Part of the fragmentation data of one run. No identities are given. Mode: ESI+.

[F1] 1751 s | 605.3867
52.933 (2), 56.025 (2), 90.977 (2), 104.107 (2), 325.267 (2), 326.273 (2), 502.380 (2), 525.309 (11), 526.316 (2), 605.389 (100)

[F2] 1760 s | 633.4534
59.050 (2), 85.101 (2), 89.060 (4), 90.977 (2), 104.108 (4), 132.900 (2), 133.086 (3), 205.953 (2), 349.039 (2), 633.453 (100)

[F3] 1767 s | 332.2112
98.984 (28), 259.877 (13), 260.874 (39), 268.263 (8), 269.266 (18), 270.269 (65), 286.854 (11), 303.867 (14), 304.864 (42), 332.212 (100)

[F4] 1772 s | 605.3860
54.893 (2), 89.060 (2), 90.977 (2), 411.040 (2), 525.307 (8), 605.388 (100)

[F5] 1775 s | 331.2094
98.985 (26), 258.878 (17), 268.264 (15), 269.267 (100), 270.270 (15), 284.857 (5), 302.868 (19), 331.210 (99)

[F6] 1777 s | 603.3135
59.050 (2), 108.107 (2), 126.047 (2), 286.799 (2), 392.054 (2), 437.287 (2), 483.361 (3), 523.354 (2), 603.310 (100)

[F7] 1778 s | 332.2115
98.984 (24), 259.877 (11), 260.874 (36), 268.263 (7), 269.266 (17), 270.269 (56), 286.853 (12), 303.867 (15), 304.864 (41), 332.212 (100)

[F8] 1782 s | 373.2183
74.061 (45), 75.064 (13), 76.065 (4), 90.977 (4), 91.058 (5), 287.007 (3), 373.219 (100)

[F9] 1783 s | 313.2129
90.977 (11), 174.871 (5), 236.872 (15), 254.881 (100), 256.878 (5), 268.263 (54), 280.860 (20), 298.871 (95), 300.868 (11)

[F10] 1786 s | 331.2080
98.984 (27), 258.877 (15), 268.263 (15), 269.266 (98), 270.269 (14), 284.856 (6), 302.867 (18), 331.209 (100)

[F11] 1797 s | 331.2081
98.984 (31), 258.877 (16), 268.263 (16), 269.266 (97), 270.269 (15), 284.856 (5), 302.866 (19), 331.208 (100)

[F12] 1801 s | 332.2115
98.984 (32), 259.877 (11), 260.874 (33), 268.263 (7), 269.266 (18), 270.270 (61), 286.854 (11), 303.867 (12), 304.864 (37), 332.212 (100)

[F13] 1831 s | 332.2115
98.984 (26), 259.877 (12), 260.874 (35), 268.263 (8), 269.266 (19), 270.269 (61), 286.854 (13), 303.867 (14), 304.864 (40), 332.212 (100)

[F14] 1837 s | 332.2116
98.984 (26), 259.877 (12), 260.875 (36), 268.263 (7), 269.267 (17), 270.270 (61), 286.854 (13), 303.867 (16), 304.864 (42), 332.212 (100)

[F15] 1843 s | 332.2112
98.984 (27), 259.877 (11), 260.874 (34), 268.263 (7), 269.266 (18), 270.269 (60), 286.854 (12), 303.867 (15), 304.864 (37), 332.212 (100)

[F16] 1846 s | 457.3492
57.071 (1), 59.050 (3), 117.091 (1), 129.052 (5), 457.349 (100)

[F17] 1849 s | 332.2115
98.984 (28), 259.877 (12), 260.874 (35), 268.263 (8), 269.267 (17), 270.270 (62), 286.854 (12), 303.867 (14), 304.864 (38), 332.212 (100)

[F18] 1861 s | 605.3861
54.921 (2), 59.050 (2), 90.977 (2), 150.150 (2), 281.825 (2), 525.312 (2), 554.656 (2), 605.388 (100)

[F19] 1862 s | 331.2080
98.985 (25), 258.877 (17), 268.263 (15), 269.267 (95), 270.270 (14), 284.856 (5), 302.867 (20), 331.209 (100)

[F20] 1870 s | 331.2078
98.984 (26), 258.877 (17), 268.263 (14), 269.266 (98), 270.270 (15), 284.856 (5), 302.866 (21), 331.208 (100)

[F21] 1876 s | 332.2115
98.984 (28), 259.877 (13), 260.874 (41), 268.263 (8), 269.266 (16), 270.269 (62), 286.853 (13), 303.867 (15), 304.864 (45), 332.212 (100)

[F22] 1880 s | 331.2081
98.984 (33), 258.877 (15), 268.263 (15), 269.266 (100), 270.269 (15), 284.856 (5), 302.866 (18), 331.208 (98)

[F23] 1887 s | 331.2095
98.985 (24), 258.878 (16), 268.264 (14), 269.268 (100), 270.270 (13), 284.857 (6), 302.868 (20), 331.210 (95)

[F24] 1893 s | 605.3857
67.000 (4), 67.004 (15), 90.977 (2), 104.107 (7), 293.985 (2), 525.309 (2), 605.388 (100)

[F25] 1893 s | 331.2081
98.985 (26), 258.877 (17), 268.263 (15), 269.267 (100), 270.270 (14), 284.856 (5), 302.867 (22), 331.209 (99)

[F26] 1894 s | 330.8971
98.984 (24), 258.877 (13), 268.263 (15), 269.266 (100), 270.270 (10), 302.867 (14)

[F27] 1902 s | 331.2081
98.984 (28), 258.877 (17), 268.263 (15), 269.266 (99), 270.270 (15), 284.856 (6), 302.867 (20), 331.208 (100)

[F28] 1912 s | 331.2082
98.985 (26), 258.877 (18), 268.263 (15), 269.266 (100), 270.270 (14), 284.856 (5), 302.867 (19), 331.208 (100)

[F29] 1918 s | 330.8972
98.984 (20), 258.877 (13), 268.263 (14), 269.266 (100), 270.269 (10), 302.866 (14)

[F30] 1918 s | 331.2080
98.984 (25), 258.877 (18), 268.263 (13), 269.266 (93), 270.269 (14), 284.855 (6), 302.866 (21), 331.208 (100)

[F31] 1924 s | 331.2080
98.984 (24), 258.877 (16), 268.263 (15), 269.266 (95), 270.270 (14), 284.856 (5), 302.867 (20), 331.208 (100)

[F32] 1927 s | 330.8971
98.984 (22), 258.877 (13), 268.263 (15), 269.266 (100), 270.269 (9), 284.856 (4), 302.867 (15)

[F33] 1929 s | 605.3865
59.050 (2), 73.028 (1), 90.977 (2), 105.988 (1), 223.177 (1), 476.019 (2), 525.308 (2), 541.273 (2), 576.483 (2), 605.388 (100)

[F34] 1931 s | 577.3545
67.055 (3), 90.977 (2), 257.178 (2), 272.873 (5), 285.008 (2), 367.058 (2), 497.280 (5), 542.235 (2), 563.788 (3), 577.352 (100)

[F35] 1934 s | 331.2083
98.984 (25), 258.877 (16), 268.263 (15), 269.266 (96), 270.269 (14), 284.855 (5), 302.866 (20), 331.208 (100)

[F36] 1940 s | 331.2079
98.984 (24), 258.877 (16), 268.263 (16), 269.266 (96), 270.270 (14), 284.856 (5), 302.866 (19), 331.208 (100)

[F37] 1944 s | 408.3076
81.019 (100), 94.027 (35), 101.060 (11), 136.073 (11), 150.089 (13), 164.104 (13), 178.120 (16), 206.151 (10), 250.177 (68), 266.172 (19)

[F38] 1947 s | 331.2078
98.984 (25), 258.877 (17), 268.263 (14), 269.266 (95), 270.270 (14), 284.856 (6), 302.867 (19), 331.208 (100)

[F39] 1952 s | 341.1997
57.071 (7), 69.070 (5), 71.086 (5), 295.193 (16), 313.204 (100), 314.209 (6), 319.125 (6), 321.141 (15), 331.215 (81), 332.218 (7)

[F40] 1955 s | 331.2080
98.984 (26), 258.877 (17), 268.263 (14), 269.266 (97), 270.270 (15), 284.856 (5), 302.867 (21), 331.208 (100)

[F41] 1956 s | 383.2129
59.050 (4), 83.086 (4), 219.210 (5), 301.150 (5), 315.129 (22), 317.145 (100), 318.148 (7), 319.161 (9), 335.155 (22), 355.181 (8)

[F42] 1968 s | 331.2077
98.984 (26), 258.877 (16), 268.263 (14), 269.266 (100), 270.269 (13), 284.856 (5), 302.866 (18), 331.208 (98)

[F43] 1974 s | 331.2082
98.984 (25), 258.877 (16), 268.263 (14), 269.266 (100), 270.270 (15), 284.856 (6), 302.867 (19), 331.208 (96)

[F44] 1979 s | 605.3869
59.050 (3), 89.060 (2), 111.117 (2), 133.086 (1), 179.218 (1), 196.145 (1), 206.167 (2), 317.146 (3), 375.187 (2), 605.387 (100)

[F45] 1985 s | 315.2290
90.977 (9), 176.867 (7), 238.868 (17), 254.211 (32), 254.248 (16), 256.879 (100), 257.880 (16), 282.857 (24), 300.868 (86), 301.870 (15)

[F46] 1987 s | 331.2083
98.984 (25), 258.877 (16), 268.263 (14), 269.266 (95), 270.270 (14), 284.856 (5), 302.866 (22), 331.208 (100)

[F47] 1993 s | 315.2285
176.868 (9), 238.868 (16), 254.211 (25), 254.248 (15), 256.878 (100), 257.880 (15), 282.857 (25), 300.868 (92), 301.870 (15), 302.867 (9)

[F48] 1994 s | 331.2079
98.984 (22), 258.877 (16), 268.263 (14), 269.266 (99), 270.269 (14), 284.856 (6), 302.866 (22), 331.208 (100)

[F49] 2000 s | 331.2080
98.984 (26), 258.877 (18), 268.263 (14), 269.266 (92), 270.269 (13), 284.856 (6), 302.866 (21), 331.208 (100)

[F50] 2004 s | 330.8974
98.984 (21), 258.877 (12), 268.263 (15), 269.266 (100), 270.270 (9), 302.866 (15)

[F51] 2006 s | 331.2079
98.984 (25), 258.877 (17), 268.263 (13), 269.266 (93), 270.270 (13), 284.856 (5), 302.866 (19), 331.208 (100)

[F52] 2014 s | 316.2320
240.865 (17), 254.211 (17), 254.247 (13), 256.227 (19), 257.880 (24), 258.877 (100), 284.855 (26), 288.842 (42), 301.870 (19), 302.866 (96)

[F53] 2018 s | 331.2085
98.984 (24), 258.877 (20), 268.263 (15), 269.266 (97), 270.269 (14), 284.856 (7), 302.866 (24), 331.208 (100)

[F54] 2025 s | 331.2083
98.984 (28), 258.877 (17), 268.263 (14), 269.266 (100), 270.269 (13), 284.855 (6), 302.866 (20), 331.208 (97)

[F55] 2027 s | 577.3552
59.050 (3), 90.977 (3), 184.073 (22), 272.874 (3), 339.218 (3), 453.257 (2), 461.007 (2), 497.280 (10), 505.330 (3), 577.353 (100)

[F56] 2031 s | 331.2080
98.984 (23), 258.877 (18), 268.263 (15), 269.266 (99), 270.269 (14), 284.855 (5), 302.866 (19), 331.208 (100)

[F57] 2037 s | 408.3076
81.019 (100), 94.027 (36), 101.060 (11), 108.042 (9), 136.073 (10), 150.089 (13), 164.104 (14), 178.120 (14), 206.151 (11), 250.177 (53)

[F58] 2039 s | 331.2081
98.984 (24), 240.866 (4), 258.877 (16), 268.263 (14), 269.266 (92), 270.270 (14), 284.856 (6), 302.866 (21), 331.208 (100)

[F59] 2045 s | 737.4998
59.050 (2), 73.922 (2), 83.085 (2), 90.977 (3), 112.000 (2), 124.863 (2), 464.225 (2), 527.011 (2), 566.171 (2), 737.501 (100)

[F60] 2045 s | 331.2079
98.984 (24), 258.877 (16), 268.263 (15), 269.266 (98), 270.270 (15), 284.856 (5), 302.867 (19), 331.208 (100)

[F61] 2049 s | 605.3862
59.050 (3), 90.976 (1), 124.879 (1), 266.982 (2), 337.183 (3), 347.156 (2), 349.175 (2), 355.191 (3), 605.387 (100)

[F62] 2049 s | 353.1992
84.960 (100), 102.970 (21), 120.981 (7), 317.124 (4), 319.142 (10), 339.220 (10), 353.199 (80)

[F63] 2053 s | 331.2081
98.984 (24), 258.877 (17), 268.263 (13), 269.266 (86), 270.270 (14), 284.856 (6), 302.866 (20), 317.145 (5), 331.208 (100)

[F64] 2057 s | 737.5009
73.960 (2), 90.977 (4), 737.501 (100)

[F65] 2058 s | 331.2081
98.984 (20), 258.877 (19), 268.263 (14), 269.266 (89), 270.269 (13), 284.856 (6), 302.866 (22), 317.145 (4), 331.208 (100)

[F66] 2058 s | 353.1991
84.960 (100), 102.970 (18), 120.981 (5), 319.141 (7), 339.220 (6), 353.199 (77)

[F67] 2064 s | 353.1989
84.960 (100), 102.971 (13), 353.199 (69)

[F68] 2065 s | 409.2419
81.019 (14), 94.027 (5), 101.060 (24), 158.017 (7), 159.013 (100), 172.032 (6), 173.029 (96), 250.178 (7)

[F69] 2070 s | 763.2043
227.179 (5), 256.861 (12), 272.874 (28), 273.875 (11), 274.872 (100), 286.888 (9), 288.887 (36), 354.827 (30), 379.337 (26), 380.343 (9)

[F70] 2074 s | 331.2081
98.984 (23), 258.877 (17), 268.263 (14), 269.266 (95), 270.270 (12), 284.856 (5), 302.866 (21), 331.208 (100)

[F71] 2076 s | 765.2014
66.894 (30), 274.872 (57), 275.872 (17), 276.869 (100), 288.887 (31), 290.885 (37), 354.828 (15), 356.827 (38), 379.335 (34), 380.340 (16)

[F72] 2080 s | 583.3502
101.060 (30), 164.920 (9), 170.981 (52), 172.942 (23), 174.976 (10), 184.996 (13), 188.991 (100), 190.953 (37), 192.949 (6), 203.007 (21)

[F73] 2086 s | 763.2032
109.101 (9), 256.860 (13), 272.874 (28), 273.875 (13), 274.872 (100), 286.889 (12), 288.887 (44), 354.828 (31), 379.335 (28), 380.340 (9)

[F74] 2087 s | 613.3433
59.050 (14), 121.958 (21), 172.942 (79), 186.958 (19), 190.953 (100), 204.969 (27), 517.265 (68), 518.270 (10), 535.276 (51), 613.336 (16)

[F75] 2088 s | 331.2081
98.984 (23), 258.877 (18), 268.263 (13), 269.266 (93), 270.269 (13), 284.856 (6), 302.866 (22), 331.208 (100)

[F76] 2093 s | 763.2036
227.178 (9), 256.860 (11), 272.873 (24), 273.875 (12), 274.872 (100), 286.889 (14), 287.891 (7), 288.887 (46), 354.828 (31), 379.335 (26)

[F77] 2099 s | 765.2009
256.862 (6), 274.871 (57), 275.874 (14), 276.869 (100), 288.888 (20), 290.885 (50), 354.829 (14), 356.826 (35), 379.335 (31), 380.339 (17)

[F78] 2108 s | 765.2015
109.101 (13), 258.858 (10), 274.872 (60), 275.872 (20), 276.869 (100), 288.887 (26), 290.885 (43), 354.829 (16), 356.827 (32), 379.336 (32)

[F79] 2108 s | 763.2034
227.180 (9), 256.861 (11), 272.873 (26), 273.875 (14), 274.872 (100), 286.888 (11), 288.887 (42), 354.829 (35), 379.335 (23), 380.338 (8)

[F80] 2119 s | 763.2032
227.180 (9), 256.860 (15), 272.873 (25), 273.875 (20), 274.872 (100), 286.889 (13), 288.887 (42), 352.832 (8), 354.829 (33), 379.336 (28)

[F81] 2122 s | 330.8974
98.984 (17), 258.877 (14), 268.263 (14), 269.266 (100), 270.269 (9), 284.856 (4), 302.866 (16)

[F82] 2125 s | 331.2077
98.984 (24), 258.877 (17), 268.263 (15), 269.266 (95), 270.270 (14), 284.856 (6), 302.867 (20), 331.208 (100)

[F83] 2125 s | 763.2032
227.179 (10), 256.860 (13), 272.874 (28), 273.875 (12), 274.872 (100), 286.889 (10), 287.891 (8), 288.887 (43), 354.828 (30), 379.335 (26)

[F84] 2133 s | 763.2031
227.178 (11), 256.862 (11), 272.873 (30), 273.874 (17), 274.872 (100), 286.888 (14), 288.887 (44), 354.827 (29), 379.335 (29), 380.339 (9)

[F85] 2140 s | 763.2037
109.102 (10), 256.862 (9), 272.873 (23), 273.875 (12), 274.872 (100), 286.889 (10), 288.887 (43), 354.828 (30), 379.336 (23), 380.340 (9)

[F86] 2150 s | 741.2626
171.005 (5), 189.015 (5), 195.003 (4), 301.141 (33), 350.986 (5), 413.266 (100), 414.270 (18)

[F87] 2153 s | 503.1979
71.086 (5), 149.023 (6), 216.948 (10), 260.937 (20), 276.949 (17), 277.951 (23), 278.948 (100), 279.952 (5), 340.798 (5), 403.229 (5)

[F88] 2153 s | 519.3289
91.058 (17), 129.052 (86), 167.055 (23), 190.953 (16), 299.061 (55), 301.141 (24), 344.976 (15), 413.266 (100), 500.482 (23), 501.487 (14)

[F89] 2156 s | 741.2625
66.884 (16), 301.141 (28), 350.986 (7), 413.266 (100), 414.269 (20)

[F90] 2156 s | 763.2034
227.179 (7), 256.862 (15), 270.878 (7), 272.873 (28), 273.875 (19), 274.871 (100), 286.889 (13), 288.887 (45), 354.827 (34), 379.335 (26)

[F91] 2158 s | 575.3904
89.061 (9), 90.977 (11), 104.107 (15), 184.073 (41), 185.115 (100), 306.340 (7), 366.779 (11), 379.336 (12), 413.267 (28), 531.764 (7)

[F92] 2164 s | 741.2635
90.977 (8), 91.058 (8), 195.003 (15), 301.140 (40), 350.988 (8), 412.093 (6), 413.265 (100), 414.267 (23), 482.028 (7), 572.618 (7)

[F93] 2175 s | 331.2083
98.984 (18), 258.877 (19), 268.263 (14), 269.266 (91), 270.269 (12), 284.856 (6), 302.867 (21), 331.209 (100)

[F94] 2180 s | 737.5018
75.997 (2), 117.134 (2), 147.857 (2), 271.122 (3), 309.330 (2), 372.221 (2), 420.671 (2), 540.334 (3), 607.698 (2), 737.501 (100)

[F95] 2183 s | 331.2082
98.985 (21), 258.877 (19), 268.263 (12), 269.266 (87), 270.270 (12), 284.856 (7), 302.867 (22), 331.209 (100)

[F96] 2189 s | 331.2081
98.984 (20), 258.877 (18), 268.263 (14), 269.266 (92), 270.270 (12), 284.856 (6), 302.867 (20), 331.209 (100)

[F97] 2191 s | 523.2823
89.060 (14), 133.086 (5), 142.938 (100), 184.073 (4), 364.781 (8)

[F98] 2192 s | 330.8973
98.984 (19), 258.877 (13), 268.263 (15), 269.266 (100), 270.270 (9), 284.856 (4), 302.866 (16)

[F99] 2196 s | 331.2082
98.984 (21), 258.877 (20), 268.263 (13), 269.266 (85), 270.269 (13), 284.856 (6), 302.866 (22), 331.208 (100)

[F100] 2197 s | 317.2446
90.977 (6), 178.866 (10), 240.866 (16), 256.227 (37), 258.877 (100), 259.878 (8), 284.856 (20), 288.843 (43), 302.867 (84), 303.868 (8)

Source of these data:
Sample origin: Bathymodiolus brooksi
Mass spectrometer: Q Exactive
Preparation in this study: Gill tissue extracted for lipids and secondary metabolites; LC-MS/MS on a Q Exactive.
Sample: material: gill tissue
Data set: Bathymodiolus comp
MassIVE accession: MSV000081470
